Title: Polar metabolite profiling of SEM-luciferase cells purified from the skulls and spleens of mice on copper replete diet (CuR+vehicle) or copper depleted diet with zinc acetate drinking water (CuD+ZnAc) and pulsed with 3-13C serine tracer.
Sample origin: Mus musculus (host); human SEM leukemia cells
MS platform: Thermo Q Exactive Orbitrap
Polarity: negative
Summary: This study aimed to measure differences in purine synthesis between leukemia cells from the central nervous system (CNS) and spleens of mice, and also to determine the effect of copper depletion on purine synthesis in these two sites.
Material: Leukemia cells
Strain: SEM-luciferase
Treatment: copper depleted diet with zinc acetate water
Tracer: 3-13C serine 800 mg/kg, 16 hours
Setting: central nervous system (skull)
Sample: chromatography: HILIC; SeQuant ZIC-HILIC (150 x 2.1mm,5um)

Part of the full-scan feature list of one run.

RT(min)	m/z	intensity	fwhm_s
11.80	197.959	1.6e5	13
11.80	146.018	1.3e5	10
11.82	372.972	1.1e6	20
11.82	526.913	6.3e5	13
11.82	252.982	3.4e5	12
11.82	371.976	3.4e5	19
11.82	265.468	1.6e5	7
11.82	156.013	1.3e5	6
11.84	402.996	2.0e6	15
11.84	392.905	1.0e6	13
11.84	293.998	6.9e5	17
11.84	290.968	6.6e5	12
11.84	323.030	6.3e5	15
11.84	318.048	3.5e5	36
11.84	522.942	3.5e5	9
11.84	562.986	3.4e5	12
11.84	351.058	2.6e5	16
11.84	114.996	2.4e5	9
11.84	253.463	1.7e5	9
11.85	273.465	8.6e5	14
11.85	207.015	8.5e5	12
11.85	182.994	3.9e5	17
11.85	319.032	2.9e5	19
11.85	507.934	2.8e5	7
11.85	269.950	2.6e5	16
11.85	74.994	2.4e5	54
11.85	442.977	1.8e5	9
11.85	169.008	1.5e5	16
11.85	93.035	1.4e5	15
11.87	363.036	1.7e6	14
11.87	153.990	1.3e6	31
11.87	181.014	8.9e5	15
11.87	111.020	6.1e5	15
11.87	476.896	4.3e5	27
11.87	547.937	3.4e5	12
11.87	94.993	2.9e5	26
11.87	125.036	2.4e5	10
11.87	168.991	2.3e5	7
11.87	291.036	2.1e5	30
11.87	96.985	1.3e5	6
11.93	458.904	2.5e6	50
11.93	359.027	1.8e6	15
11.93	335.017	3.5e5	69
11.93	154.981	2.6e5	28
11.93	87.020	2.5e5	19
11.95	197.974	2.0e6	17
11.95	474.898	8.0e5	23
11.95	321.047	5.1e5	23
11.95	344.978	3.2e5	6
11.97	139.994	3.2e6	9
11.97	338.990	2.9e6	21
11.97	604.072	1.3e6	13
11.97	421.063	1.1e6	15
11.97	198.065	1.1e6	13
11.97	107.000	7.1e5	9
11.97	197.966	7.0e5	22
11.97	153.947	6.7e5	7
11.97	277.057	5.5e5	20
11.97	174.017	5.1e5	33
11.97	123.986	4.9e5	12
11.97	301.532	4.6e5	13
11.97	212.003	4.2e5	34
11.97	187.025	3.7e5	48
11.97	124.023	3.4e5	23
11.97	703.928	2.6e5	16
11.97	201.982	2.5e5	10
11.97	154.020	2.5e5	6
11.99	125.007	2.1e6	19
11.99	219.969	2.1e6	21
11.99	154.050	9.2e5	8
11.99	197.969	7.2e5	22
11.99	96.004	4.9e5	17
11.99	161.036	3.5e5	29
11.99	431.048	3.3e5	12
12.01	153.991	3.1e6	20
12.01	107.991	2.5e6	19
12.01	107.996	8.9e5	19
12.01	164.018	7.4e5	15
12.01	418.963	6.1e5	13
12.01	236.998	6.0e5	27
12.01	107.026	3.8e5	15
12.01	84.009	3.5e5	10
12.01	106.966	3.2e5	17
12.03	151.994	3.4e6	21
12.03	108.004	3.1e6	19
12.03	247.010	1.2e6	13
12.03	153.986	6.2e5	17
12.03	82.996	6.1e5	17
12.03	98.991	4.7e5	19
12.03	154.010	4.3e5	19
12.03	137.998	4.1e5	17
12.03	91.716	3.3e5	22
12.03	205.036	3.0e5	8
12.03	84.975	2.5e5	9
12.05	135.987	3.0e6	19
12.05	98.490	2.5e6	14
12.05	126.986	1.0e6	19
12.05	167.989	5.7e5	19
12.05	245.030	3.8e5	7
12.05	95.014	3.5e5	27
12.07	460.901	1.4e6	43
12.07	154.994	1.1e6	20
12.07	459.907	6.8e5	30
12.07	139.990	4.7e5	17
12.07	138.990	4.1e5	12
12.07	92.998	4.0e5	14
12.07	109.995	3.7e5	20
12.07	168.991	2.6e5	17
12.07	109.012	2.5e5	10
12.09	264.952	1.5e6	35
12.09	173.046	3.2e5	9
12.09	184.986	3.1e5	9
12.11	139.994	3.2e6	10
12.11	226.018	1.3e6	133
12.11	153.945	1.0e6	10
12.11	107.000	7.0e5	17
12.11	201.041	4.6e5	17
12.11	183.013	3.8e5	22
12.11	91.717	3.4e5	17
12.13	453.090	8.0e5	106
12.13	217.036	2.9e5	108
12.15	481.979	2.1e6	14
12.15	349.042	1.3e6	13
12.15	272.973	4.5e5	13
12.15	357.028	4.4e5	10
12.15	124.002	3.8e5	14
12.15	410.048	3.4e5	15
12.15	121.041	2.8e5	13
12.15	274.473	2.8e5	16
12.16	503.947	2.4e6	14
12.16	252.469	5.6e5	9
12.16	73.030	4.1e5	16
12.16	201.987	2.2e5	8
12.16	116.072	1.6e5	67
12.18	85.030	2.3e6	19
12.18	197.910	8.2e5	6
12.18	264.976	5.2e5	14
12.18	402.012	4.8e5	19
12.18	385.063	3.5e5	5
12.18	521.958	2.9e5	15
12.18	101.036	2.0e5	5
12.20	83.014	7.5e5	22
12.20	288.918	7.1e5	22
12.20	381.049	6.9e5	14
12.20	320.035	2.0e5	13
12.22	337.042	6.8e5	19
12.22	130.999	2.5e5	16
12.22	249.062	2.2e5	15
12.24	80.965	1.7e6	153
12.24	286.920	1.3e6	188
12.24	461.059	5.9e5	16
12.24	505.947	3.1e5	8
12.24	171.030	2.6e5	14
12.24	431.048	2.3e5	9
12.24	233.031	2.1e5	14
12.24	281.481	1.5e5	8
12.24	150.002	1.3e5	11
12.26	230.530	2.7e6	14
12.26	462.068	2.7e6	12
12.26	339.058	1.9e6	14
12.26	304.079	9.0e5	12
12.26	259.046	5.7e5	26
12.26	267.073	5.6e5	13
12.26	257.031	4.5e5	14
12.26	308.981	2.6e5	54
12.26	392.905	1.7e5	9
12.26	380.987	1.6e5	27
12.26	214.981	1.5e5	9
12.26	251.041	1.4e5	19
12.26	559.098	1.4e5	9
12.26	139.015	1.1e5	16
12.28	319.032	1.1e6	20
12.28	372.022	2.5e5	12
12.28	426.023	2.1e5	27
12.28	351.058	1.8e5	13
12.28	390.983	1.8e5	13
12.28	278.999	1.2e5	14
12.28	130.088	1.1e5	32
12.28	87.045	9.8e4	18
12.30	116.983	3.2e6	7
12.30	449.058	2.8e5	22
12.30	287.041	2.3e5	15
12.30	100.004	1.9e5	124
12.30	81.046	1.4e5	109
12.30	186.041	1.2e5	16
12.30	213.078	1.2e5	19
12.32	112.988	8.5e5	14
12.32	383.048	4.0e5	30
12.32	198.064	2.1e5	11
12.32	229.987	1.6e5	34
12.32	195.030	1.4e5	61
12.32	383.987	1.4e5	11
12.32	206.164	1.2e5	26
12.32	82.961	1.2e5	8
12.34	193.024	2.9e5	19
12.34	202.036	1.6e5	61
12.34	112.041	1.3e5	6
12.36	198.000	3.5e5	8
12.36	249.026	1.8e5	22
12.36	375.039	1.3e5	19
12.36	193.036	1.2e5	27
12.36	346.057	1.2e5	18
12.36	287.923	1.2e5	12
12.36	212.057	1.1e5	11
12.36	99.020	1.0e5	20
12.36	136.004	9.5e4	16
12.36	178.015	8.9e4	11
12.36	239.141	8.7e4	14
12.38	96.960	3.2e6	50
12.38	117.019	1.5e6	34
12.38	516.966	2.5e5	25
12.38	219.051	2.4e5	21
12.38	479.069	2.0e5	21
12.38	428.934	1.3e5	9
12.38	124.004	1.3e5	8
12.38	381.986	1.2e5	12
12.40	322.045	2.9e5	23
12.40	315.037	2.1e5	20
12.40	175.062	1.7e5	197
12.40	230.980	1.6e5	57
12.40	219.987	1.5e5	25
12.40	595.975	1.3e5	16
12.40	290.033	1.2e5	25
12.40	139.040	1.1e5	11
12.42	392.048	8.7e5	32
12.42	422.089	5.9e5	11
12.42	216.910	1.3e5	32
12.42	382.023	1.3e5	48
12.42	144.976	1.2e5	13
12.42	217.072	1.1e5	12
12.42	128.010	1.1e5	23
12.44	365.995	1.4e5	12
12.44	210.541	1.3e5	8
12.44	185.082	1.0e5	9
12.46	112.988	9.0e5	66
12.46	142.027	2.9e5	27
12.46	225.041	1.3e5	81
12.46	247.046	1.3e5	22
12.46	166.975	1.1e5	9
12.46	118.952	1.1e5	7
12.48	217.019	1.2e6	30
12.48	261.026	4.1e5	25
12.48	189.041	2.6e5	66
12.48	293.016	2.4e5	23
12.48	125.900	1.7e5	23
12.48	102.028	1.1e5	98
12.50	341.074	3.5e5	16
12.50	153.020	2.2e5	141
12.50	126.028	2.2e5	29
12.50	393.051	1.8e5	36
12.50	291.036	1.6e5	48
12.50	138.965	1.6e5	20
12.50	203.020	1.3e5	36
12.50	216.004	1.2e5	12
12.50	139.052	9.5e4	15
12.50	142.015	9.3e4	15
12.51	169.015	8.4e5	40
12.51	85.004	3.4e5	26
12.51	154.004	2.3e5	25
12.51	235.046	1.3e5	13
12.51	158.935	1.3e5	29
12.51	170.119	1.2e5	12
12.53	269.132	1.0e5	35
12.55	218.020	2.4e5	22
12.55	356.027	2.4e5	13
12.55	158.994	1.8e5	22
12.55	94.983	1.4e5	7
12.55	397.018	1.4e5	28
12.55	122.968	1.3e5	29
12.55	178.051	1.2e5	25
12.55	130.015	9.8e4	26
12.57	97.030	3.7e5	30
12.57	115.999	1.5e5	23
12.57	152.012	1.5e5	50
12.57	146.994	1.2e5	12
12.57	428.058	1.1e5	13
12.57	256.956	1.1e5	12
12.59	315.996	5.9e5	19
12.59	415.028	2.0e5	22
12.59	127.052	1.1e5	20
12.59	199.025	8.7e4	7
12.61	565.100	1.7e5	29
12.61	123.015	1.3e5	11
12.61	154.960	1.0e5	20
12.61	183.030	8.8e4	18
12.61	163.040	8.8e4	8
12.63	427.055	6.4e5	28
12.63	426.058	1.6e5	35
12.63	263.476	1.4e5	40
12.63	327.191	1.0e5	14
12.63	163.062	9.0e4	32
12.65	175.033	2.1e5	11
12.67	200.009	3.4e5	52
12.67	323.063	3.3e5	18
12.67	125.900	2.2e5	18
12.67	254.992	1.5e5	9
12.67	338.046	1.5e5	13
12.67	490.875	1.4e5	36
12.67	184.062	9.7e4	35
12.67	311.881	8.6e4	12
12.69	268.047	2.1e5	23
12.69	390.033	2.0e5	45
12.69	381.032	1.3e5	8
12.73	321.047	4.4e5	18
12.73	175.032	2.1e5	19
12.73	387.058	1.9e5	14
12.73	318.892	1.2e5	20
12.73	91.040	9.6e4	20
12.75	337.042	1.1e6	19
12.75	361.043	6.4e5	18
12.75	185.969	5.0e5	39
12.75	138.968	2.8e5	23
12.75	154.051	1.2e5	40
12.75	139.023	1.1e5	32
12.75	217.072	1.0e5	9
12.75	235.122	9.6e4	12
12.75	157.062	8.9e4	11
12.75	222.041	8.6e4	7
12.77	229.959	3.2e6	25
12.77	579.029	8.0e5	13
12.77	426.938	6.2e5	46
12.77	131.083	2.2e5	25
12.77	312.009	1.5e5	86
12.77	127.040	1.3e5	33
12.77	124.004	1.1e5	16
12.77	297.244	1.1e5	30
12.77	260.993	1.0e5	67
12.77	151.040	1.0e5	47
12.77	87.045	8.7e4	14
12.77	243.180	8.6e4	14
12.79	111.009	2.4e6	9
12.79	199.008	1.9e6	61
12.79	515.090	2.0e5	21
12.79	94.983	1.3e5	20
12.79	96.985	1.2e5	43
12.81	229.977	1.7e6	95
12.81	451.074	2.7e5	47
12.81	327.858	1.4e5	16
12.81	641.930	9.9e4	14
12.83	391.034	2.6e5	38
12.83	125.900	2.4e5	8
12.83	385.064	8.8e4	18
12.85	271.473	3.1e6	16
12.85	521.985	2.1e6	15
12.85	349.042	6.2e5	22
12.85	463.988	4.5e5	16
12.85	272.472	4.0e5	15
12.85	261.062	1.5e5	83
12.85	566.939	1.4e5	11
12.85	492.873	1.3e5	15
12.85	215.057	1.2e5	75
12.85	345.059	1.1e5	12
12.85	99.020	1.0e5	8
12.85	213.041	8.8e4	22
12.87	120.972	1.1e5	64
12.87	157.051	1.0e5	47
12.87	123.015	1.0e5	19
12.87	139.976	9.9e4	35
12.87	388.946	9.6e4	16
12.87	142.015	9.5e4	15
12.89	231.015	3.0e5	16
12.89	369.009	1.5e5	18
12.89	183.030	1.1e5	15
12.89	141.997	1.0e5	39
12.89	247.046	8.7e4	34
12.91	245.031	1.7e6	15
12.91	313.005	5.3e5	67
12.91	442.018	5.0e5	20
12.91	565.937	3.6e5	18
12.91	397.965	3.0e5	108
12.91	208.977	2.0e5	12
12.91	166.999	1.6e5	20
12.91	290.033	1.1e5	38
12.91	421.064	1.1e5	23
12.91	375.039	1.1e5	42
12.92	143.976	3.5e5	14
12.92	185.010	2.5e5	26
12.92	198.015	1.3e5	42
12.92	464.990	1.2e5	15
12.92	313.998	9.8e4	12
12.92	211.002	9.4e4	8
12.94	111.009	2.2e6	8
12.94	187.966	7.2e5	15
12.94	139.004	2.6e5	36
12.94	231.051	2.4e5	23
12.94	241.036	1.2e5	91
12.94	239.141	1.0e5	35
12.94	276.037	9.1e4	18
12.96	101.025	2.2e6	8
12.96	362.052	3.9e5	19
12.96	125.900	2.3e5	7
12.96	533.079	2.1e5	29
12.96	305.063	1.4e5	11
12.96	150.020	1.1e5	74
12.96	223.025	1.1e5	57
12.96	231.973	9.5e4	11
12.98	303.037	5.7e5	21
12.98	285.026	2.9e5	25
12.98	154.004	1.6e5	20
12.98	243.015	1.0e5	7
